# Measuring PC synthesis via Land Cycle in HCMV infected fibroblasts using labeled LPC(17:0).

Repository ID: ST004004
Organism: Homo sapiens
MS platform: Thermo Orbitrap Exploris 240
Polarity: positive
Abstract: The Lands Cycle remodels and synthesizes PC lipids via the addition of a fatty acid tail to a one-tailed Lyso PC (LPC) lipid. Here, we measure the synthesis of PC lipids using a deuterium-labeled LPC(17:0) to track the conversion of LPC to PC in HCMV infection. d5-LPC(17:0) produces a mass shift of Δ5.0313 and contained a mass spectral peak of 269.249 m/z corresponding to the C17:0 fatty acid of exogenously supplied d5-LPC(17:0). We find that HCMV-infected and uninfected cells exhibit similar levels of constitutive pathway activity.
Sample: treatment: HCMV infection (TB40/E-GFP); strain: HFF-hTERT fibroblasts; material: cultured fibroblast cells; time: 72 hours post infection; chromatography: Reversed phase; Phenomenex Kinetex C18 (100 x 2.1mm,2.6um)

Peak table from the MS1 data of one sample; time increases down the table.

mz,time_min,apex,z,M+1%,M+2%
365.305,4.88,9.3e4,-,-,-
468.309,4.89,3.4e5,-,-,-
613.424,4.89,1.9e5,-,-,-
735.314,4.89,1.2e5,-,-,-
666.001,4.89,1.0e5,-,-,-
328.296,4.89,9.2e4,-,-,-
539.374,4.90,3.0e5,-,-,-
280.263,4.90,2.6e5,-,-,-
536.362,4.90,2.1e5,-,-,-
621.321,4.90,2.1e5,1,36,-
344.316,4.90,2.0e5,1,32,-
627.439,4.90,1.8e5,1,41,-
538.288,4.90,1.3e5,-,-,-
553.343,4.90,1.1e5,-,-,-
289.274,4.90,1.1e5,-,-,-
459.295,4.91,5.7e5,1,44,-
605.356,4.91,5.4e5,1,31,-
494.324,4.91,4.6e5,1,31,-
599.339,4.91,4.1e5,1,23,-
385.222,4.91,1.7e5,-,-,-
673.343,4.91,1.4e5,-,-,-
350.278,4.91,1.4e5,-,-,-
473.340,4.91,1.1e5,-,-,-
418.389,4.92,1.1e6,1,26,-
650.439,4.92,1.0e6,-,-,-
497.376,4.92,4.3e5,-,-,-
372.347,4.92,3.4e5,1,21,-
560.416,4.92,2.9e5,1,31,-
516.306,4.92,2.5e5,1,54,-
353.305,4.92,2.3e5,1,39,-
652.445,4.92,1.3e5,-,-,-
339.251,4.92,1.2e5,-,-,-
482.361,4.92,1.2e5,-,-,-
672.526,4.92,1.2e5,1,48,-
341.316,4.92,1.0e5,-,-,-
481.277,4.93,1.9e5,-,-,-
392.311,4.93,1.5e5,-,-,-
716.552,4.93,1.2e5,-,-,-
390.313,4.96,3.6e5,-,-,-
259.242,4.99,8.4e5,1,28,-
287.237,4.99,4.1e5,1,21,-
427.303,4.99,2.7e5,-,-,-
628.499,4.99,2.1e5,1,41,-
381.298,4.99,2.0e5,1,30,-
932.522,4.99,1.9e5,1,55,-
400.379,4.99,1.5e5,-,-,-
237.221,4.99,1.2e5,-,-,-
694.520,4.99,9.1e4,-,-,-
534.452,5.00,1.5e5,1,37,-
271.206,5.00,1.4e5,1,24,-
536.371,5.00,1.3e5,-,-,-
268.263,5.00,1.1e5,-,-,-
641.353,5.00,1.0e5,-,-,-
406.368,5.01,3.1e5,1,22,-
584.473,5.01,2.7e5,1,29,-
500.394,5.01,1.8e5,-,-,-
327.229,5.01,1.4e5,-,-,-
387.311,5.01,1.3e5,-,-,-
560.504,5.01,9.9e4,-,-,-
382.441,5.02,6.1e5,1,31,-
428.373,5.02,1.2e5,-,-,-
802.589,5.02,1.1e5,-,-,-
645.466,5.02,1.1e5,2,86,-
475.297,5.02,9.5e4,-,-,-
674.463,5.04,8.1e5,1,44,87
447.272,5.04,1.6e5,-,-,-
351.217,5.04,1.3e5,-,-,-
700.459,5.04,1.3e5,-,-,-
427.389,5.05,1.6e5,-,-,-
574.387,5.05,1.0e5,-,-,-
655.470,5.05,9.2e4,1,49,-
554.322,5.06,4.5e5,1,27,-
323.256,5.06,1.7e5,-,-,-
425.290,5.06,1.5e5,1,41,-
679.418,5.06,1.4e5,1,54,-
324.326,5.06,1.4e5,-,-,-
511.520,5.07,9.8e5,1,32,6
532.340,5.07,8.4e5,1,32,7
758.560,5.07,2.0e5,1,40,-
738.426,5.07,1.3e5,-,-,-
533.502,5.07,1.3e5,1,40,-
379.321,5.07,1.1e5,-,-,-
623.453,5.07,9.9e4,2,78,-
637.305,5.08,2.8e5,1,40,-
540.447,5.08,2.7e5,1,31,-
520.340,5.08,2.5e5,1,36,-
391.321,5.08,2.4e5,-,-,-
576.304,5.08,1.9e5,1,29,-
326.342,5.08,1.0e5,-,-,-
465.282,5.08,1.0e5,-,-,-
601.440,5.09,1.2e5,2,90,-
542.322,5.09,1.1e5,1,42,-
367.332,5.10,4.1e5,1,32,-
279.249,5.10,2.5e5,-,-,-
654.332,5.10,2.0e5,1,32,-
496.421,5.10,1.8e5,1,40,-
714.536,5.10,1.8e5,1,64,-
400.359,5.10,1.7e5,-,-,-
578.405,5.10,1.3e5,1,31,-
579.427,5.10,1.2e5,2,60,-
